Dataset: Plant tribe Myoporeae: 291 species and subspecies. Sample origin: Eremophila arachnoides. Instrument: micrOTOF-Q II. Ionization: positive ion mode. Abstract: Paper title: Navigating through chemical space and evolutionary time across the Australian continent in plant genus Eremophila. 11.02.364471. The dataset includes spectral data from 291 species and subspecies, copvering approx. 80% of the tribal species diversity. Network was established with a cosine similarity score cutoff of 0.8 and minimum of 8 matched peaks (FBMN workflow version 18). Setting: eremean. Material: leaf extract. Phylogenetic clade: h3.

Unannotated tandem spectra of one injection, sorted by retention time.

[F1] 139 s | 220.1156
132.084 111
133.087 134
148.112 999
149.115 114
159.131 53
174.128 163
175.138 218
204.102 142
205.108 159

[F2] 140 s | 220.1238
132.082 169
133.083 253
148.112 999
149.121 106
174.132 156
175.136 156
176.133 58
204.103 137
205.112 130

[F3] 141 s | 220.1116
95.087 48
114.948 50
132.083 124
133.087 174
148.111 999
149.117 51
174.126 242
175.132 119
204.103 124
205.109 161

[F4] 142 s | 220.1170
132.082 120
133.091 135
148.111 999
149.122 196
158.108 48
159.102 46
174.131 181
175.137 73
204.102 59
205.106 57
218.112 44

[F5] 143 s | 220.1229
82.041 53
93.070 55
95.047 73
118.050 41
132.080 165
133.088 157
148.112 999
149.115 123
174.132 146
175.134 211
204.099 124
205.113 41

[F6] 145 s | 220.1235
132.083 71
133.088 118
148.112 999
149.117 131
174.130 122
175.134 210
175.199 46
204.101 69
205.116 95

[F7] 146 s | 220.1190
119.083 47
132.080 78
133.090 122
146.097 51
148.112 999
149.111 79
174.127 165
175.139 225
204.103 86
204.141 52
205.109 109
218.147 73

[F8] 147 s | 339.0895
119.048 204
147.046 999
148.044 145
163.032 73
231.197 43

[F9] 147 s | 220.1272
132.080 196
133.086 230
148.112 999
149.113 109
174.124 155
174.154 78
175.137 206
176.138 63
204.103 102
205.110 127
218.115 47

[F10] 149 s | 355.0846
135.042 36
145.033 51
147.043 101
163.040 999
164.042 107
177.052 81
181.047 45

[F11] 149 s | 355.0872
89.035 30
135.040 31
145.027 102
147.043 130
148.053 32
163.040 999
164.045 125
177.057 96

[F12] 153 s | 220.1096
79.053 64
97.060 84
132.081 174
133.088 250
148.112 999
149.117 78
158.105 69
160.116 56
167.102 63
174.127 242
175.132 187
204.104 137
205.107 118
218.116 154
